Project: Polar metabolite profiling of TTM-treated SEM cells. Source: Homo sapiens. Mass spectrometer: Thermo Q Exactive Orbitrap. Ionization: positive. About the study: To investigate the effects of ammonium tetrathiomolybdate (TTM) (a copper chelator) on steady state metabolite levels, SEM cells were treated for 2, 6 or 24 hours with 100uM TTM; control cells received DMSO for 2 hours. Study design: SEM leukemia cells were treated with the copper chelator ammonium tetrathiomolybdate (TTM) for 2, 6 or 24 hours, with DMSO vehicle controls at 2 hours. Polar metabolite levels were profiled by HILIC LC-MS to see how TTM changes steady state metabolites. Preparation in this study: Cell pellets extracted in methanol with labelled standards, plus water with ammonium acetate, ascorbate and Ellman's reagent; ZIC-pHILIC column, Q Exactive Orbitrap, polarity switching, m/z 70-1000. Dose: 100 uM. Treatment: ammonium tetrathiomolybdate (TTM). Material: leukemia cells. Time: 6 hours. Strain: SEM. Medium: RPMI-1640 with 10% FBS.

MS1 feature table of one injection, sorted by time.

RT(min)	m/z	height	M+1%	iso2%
9.42	359.109	1.7e5	-	-
9.42	365.107	1.6e5	-	-
9.42	434.130	1.4e5	-	-
9.42	128.144	1.2e5	-	-
9.42	312.072	1.1e5	-	-
9.44	110.072	4.1e5	-	-
9.44	145.170	3.1e5	-	-
9.44	279.119	1.8e5	-	-
9.44	274.104	1.6e5	-	-
9.44	281.107	1.5e5	-	-
9.46	148.053	6.0e5	-	-
9.46	130.046	4.9e5	-	-
9.46	528.157	4.7e5	-	-
9.46	338.120	4.1e5	-	-
9.46	85.029	3.6e5	-	-
9.46	405.102	3.2e5	-	-
9.46	267.098	1.9e5	-	-
9.46	107.066	1.7e5	-	-
9.46	333.178	1.6e5	-	-
9.46	403.136	1.6e5	-	-
9.46	338.087	1.5e5	-	-
9.46	472.131	1.4e5	-	-
9.46	490.177	1.3e5	-	-
9.48	150.076	9.8e5	-	-
9.48	96.045	7.4e5	-	-
9.48	160.061	6.6e5	-	-
9.48	380.120	5.6e5	-	-
9.48	238.046	4.6e5	-	-
9.48	126.055	4.2e5	-	-
9.48	184.109	4.0e5	-	-
9.48	340.136	3.8e5	-	-
9.48	299.117	3.7e5	-	-
9.48	226.038	3.4e5	-	-
9.48	473.165	2.1e5	-	-
9.48	234.051	2.0e5	-	-
9.48	95.061	1.9e5	-	-
9.48	421.112	1.9e5	-	-
9.48	343.115	1.7e5	-	-
9.48	342.082	1.7e5	-	-
9.48	117.139	1.5e5	-	-
9.50	131.034	6.3e5	-	-
9.50	256.046	3.2e5	-	-
9.50	145.050	3.1e5	-	-
9.50	115.039	3.0e5	-	-
9.50	391.139	2.7e5	-	-
9.50	198.053	2.5e5	-	-
9.50	201.059	2.5e5	-	-
9.50	558.167	2.4e5	-	-
9.50	322.018	2.3e5	-	-
9.50	172.080	2.1e5	-	-
9.50	164.092	1.9e5	-	-
9.50	347.109	1.9e5	-	-
9.50	166.098	1.7e5	-	-
9.50	207.059	1.5e5	-	-
9.50	312.129	1.3e5	-	-
9.52	146.166	7.6e5	-	-
9.52	537.043	4.7e5	-	-
9.52	399.131	3.5e5	-	-
9.52	391.175	3.3e5	-	-
9.52	127.039	2.4e5	-	-
9.52	153.071	2.2e5	-	-
9.52	144.175	1.9e5	-	-
9.52	316.114	1.6e5	-	-
9.54	164.056	5.3e5	-	-
9.54	110.057	5.2e5	-	-
9.54	284.033	2.7e5	-	-
9.54	307.114	2.2e5	-	-
9.54	217.067	2.0e5	-	-
9.54	252.138	1.7e5	-	-
9.54	294.055	1.6e5	-	-
9.54	272.172	1.6e5	-	-
9.54	230.114	1.4e5	-	-
9.54	243.130	1.3e5	-	-
9.56	395.162	6.9e5	-	-
9.56	538.136	4.7e5	-	-
9.56	530.174	2.9e5	-	-
9.56	389.121	2.7e5	-	-
9.56	264.055	2.4e5	-	-
9.56	188.092	2.4e5	-	-
9.56	107.054	2.2e5	-	-
9.56	722.512	2.0e5	-	-
9.56	277.056	1.7e5	-	-
9.56	328.115	1.6e5	-	-
9.56	288.120	1.4e5	-	-
9.58	516.154	5.5e5	-	-
9.58	156.042	5.3e5	-	-
9.58	184.087	4.6e5	-	-
9.58	246.157	1.9e5	-	-
9.60	185.071	1.0e6	-	-
9.60	427.107	7.4e5	-	-
9.60	339.109	5.9e5	-	-
9.60	298.097	3.0e5	-	-
9.60	156.139	2.7e5	-	-
9.60	164.085	2.4e5	-	-
9.60	184.096	2.4e5	-	-
9.60	236.113	2.2e5	-	-
9.60	353.125	1.9e5	-	-
9.62	263.055	5.3e5	-	-
9.62	247.141	2.0e5	-	-
9.62	241.082	1.6e5	-	-
9.63	203.067	5.2e5	-	-
9.63	263.050	4.3e5	-	-
9.63	264.048	3.7e5	-	-
9.63	244.166	2.4e5	-	-
9.63	184.054	2.0e5	-	-
9.63	215.103	2.0e5	-	-
9.63	275.040	1.7e5	-	-
9.65	401.152	2.1e5	-	-
9.65	837.150	1.9e5	-	-
9.65	295.212	1.8e5	-	-
9.67	710.119	9.1e5	31	-
9.67	560.080	2.1e5	-	-
9.67	117.114	1.7e5	-	-
9.67	184.007	1.6e5	-	-
9.69	355.012	2.4e5	-	-
9.71	223.101	3.1e5	-	-
9.71	185.045	2.1e5	-	-
9.71	187.081	1.6e5	-	-
9.71	203.055	1.6e5	-	-
9.71	76.458	1.1e5	-	-
9.73	139.056	7.0e5	-	-
9.73	88.040	6.1e5	-	-
9.73	691.140	4.9e5	49	-
9.73	376.028	3.8e5	-	-
9.73	543.027	3.0e5	-	-
9.73	192.051	2.7e5	-	-
9.73	357.009	2.3e5	-	-
9.73	160.181	1.9e5	-	-
9.73	361.125	1.8e5	-	-
9.73	158.045	1.7e5	-	-
9.73	92.047	1.7e5	-	-
9.73	395.996	1.7e5	-	-
9.75	273.072	3.5e5	-	-
9.75	530.056	3.2e5	-	-
9.75	184.058	2.6e5	-	-
9.75	273.000	2.3e5	-	-
9.75	239.067	2.1e5	-	-
9.75	448.365	2.0e5	-	-
9.75	716.159	1.9e5	-	-
9.75	166.098	1.8e5	-	-
9.75	309.080	1.8e5	-	-
9.75	100.076	1.6e5	-	-
9.75	179.075	1.5e5	-	-
9.75	377.120	1.5e5	-	-
9.75	313.144	1.4e5	-	-
9.75	288.108	1.4e5	-	-
9.75	299.088	1.4e5	-	-
9.77	505.110	3.3e5	-	-
9.77	391.136	1.8e5	-	-
9.77	291.119	1.5e5	-	-
9.77	227.067	1.4e5	-	-
9.77	358.125	1.3e5	-	-
9.77	371.109	1.3e5	-	-
9.77	283.093	1.3e5	-	-
9.77	181.061	1.3e5	-	-
9.79	563.124	4.6e5	-	-
9.79	166.064	4.4e5	-	-
9.79	404.120	3.9e5	-	-
9.79	256.082	3.7e5	-	-
9.79	274.069	3.6e5	-	-
9.79	234.077	3.0e5	-	-
9.79	336.141	2.3e5	-	-
9.79	468.136	2.2e5	-	-
9.79	191.165	2.1e5	-	-
9.79	146.045	1.5e5	-	-
9.79	173.056	1.5e5	-	-
9.79	167.046	1.1e5	-	-
9.81	310.114	7.0e5	-	-
9.81	173.021	7.0e5	-	-
9.81	98.984	6.2e5	-	-
9.81	214.035	5.8e5	-	-
9.81	370.135	4.6e5	-	-
9.81	154.050	3.4e5	-	-
9.81	315.081	3.3e5	-	-
9.81	237.170	1.8e5	-	-
9.81	356.120	1.7e5	-	-
9.81	284.198	1.7e5	-	-
9.81	224.056	1.6e5	-	-
9.81	207.059	1.5e5	-	-
9.81	452.141	1.5e5	-	-
9.81	198.040	1.3e5	-	-
9.83	429.042	7.5e5	-	-
9.83	222.030	7.2e5	-	-
9.83	448.049	6.5e5	-	-
9.83	286.104	5.0e5	-	-
9.83	140.011	2.6e5	-	-
9.83	366.084	2.2e5	-	-
9.83	284.098	1.9e5	-	-
9.83	386.109	1.6e5	-	-
9.83	321.130	1.5e5	-	-
9.83	271.104	1.3e5	-	-
9.83	414.125	1.2e5	-	-
9.85	174.077	5.3e5	-	-
9.85	284.077	3.2e5	-	-
9.85	86.097	2.6e5	-	-
9.85	155.107	2.4e5	-	-
9.85	378.070	2.2e5	-	-
9.85	250.052	1.4e5	-	-
9.85	195.004	1.3e5	-	-
9.85	158.158	1.2e5	-	-
